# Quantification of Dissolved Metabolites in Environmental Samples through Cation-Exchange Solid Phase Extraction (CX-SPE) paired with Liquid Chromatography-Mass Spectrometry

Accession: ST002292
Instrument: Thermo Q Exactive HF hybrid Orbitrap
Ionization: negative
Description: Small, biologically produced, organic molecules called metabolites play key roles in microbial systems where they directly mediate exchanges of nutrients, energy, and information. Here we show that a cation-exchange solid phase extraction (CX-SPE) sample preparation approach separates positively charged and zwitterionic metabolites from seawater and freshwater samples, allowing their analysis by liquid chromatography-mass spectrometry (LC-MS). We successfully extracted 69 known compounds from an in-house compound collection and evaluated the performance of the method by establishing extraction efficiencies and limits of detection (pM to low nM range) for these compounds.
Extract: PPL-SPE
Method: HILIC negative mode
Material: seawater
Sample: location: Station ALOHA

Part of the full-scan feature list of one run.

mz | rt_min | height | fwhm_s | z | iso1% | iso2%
61.017 | 15.59 | 1.4e5 | 12 | - | - | -
187.025 | 15.62 | 5.3e4 | 14 | - | - | -
137.940 | 15.68 | 2.0e5 | 95 | - | - | -
111.008 | 15.68 | 3.7e4 | 68 | - | - | -
156.894 | 15.72 | 7.0e4 | 25 | - | - | -
61.027 | 15.72 | 6.1e4 | 14 | - | - | -
160.892 | 15.73 | 8.8e4 | 23 | - | - | -
214.081 | 15.75 | 1.8e5 | 93 | - | - | -
162.893 | 15.75 | 1.3e5 | 25 | - | - | -
238.870 | 15.75 | 8.1e4 | 22 | - | - | -
185.046 | 15.75 | 6.0e4 | 29 | - | - | -
311.169 | 15.75 | 5.5e4 | 47 | - | - | -
116.934 | 15.75 | 5.4e4 | 68 | - | - | -
212.133 | 15.75 | 5.0e4 | 12 | - | - | -
240.089 | 15.75 | 5.0e4 | 5 | - | - | -
318.849 | 15.75 | 4.4e4 | 11 | - | - | -
211.062 | 15.75 | 3.8e4 | 14 | - | - | -
187.081 | 15.75 | 3.8e4 | 47 | - | - | -
188.082 | 15.75 | 3.7e4 | 16 | - | - | -
234.872 | 15.77 | 8.6e4 | 23 | - | - | -
164.895 | 15.77 | 6.4e4 | 24 | - | - | -
158.892 | 15.77 | 5.0e4 | 23 | - | - | -
161.893 | 15.77 | 4.8e4 | 31 | - | - | -
239.871 | 15.77 | 4.8e4 | 21 | - | - | -
370.864 | 15.77 | 4.1e4 | 26 | - | - | -
129.055 | 15.77 | 3.9e4 | 15 | - | - | -
240.871 | 15.78 | 1.1e5 | 25 | - | - | -
237.871 | 15.78 | 7.0e4 | 24 | - | - | -
159.893 | 15.80 | 8.4e4 | 24 | - | - | -
114.935 | 15.80 | 7.6e4 | 7 | - | - | -
242.873 | 15.80 | 4.7e4 | 26 | - | - | -
259.046 | 15.83 | 4.3e4 | 26 | - | - | -
336.328 | 15.83 | 4.0e4 | 44 | - | - | -
236.871 | 15.85 | 5.8e4 | 21 | - | - | -
212.016 | 15.86 | 5.3e4 | 17 | - | - | -
211.912 | 15.90 | 4.0e4 | 20 | - | - | -
223.074 | 15.90 | 3.8e4 | 49 | - | - | -
61.996 | 15.91 | 2.7e5 | 10 | - | - | -
61.017 | 15.91 | 2.1e5 | 6 | - | - | -
114.935 | 15.91 | 1.0e5 | 131 | - | - | -
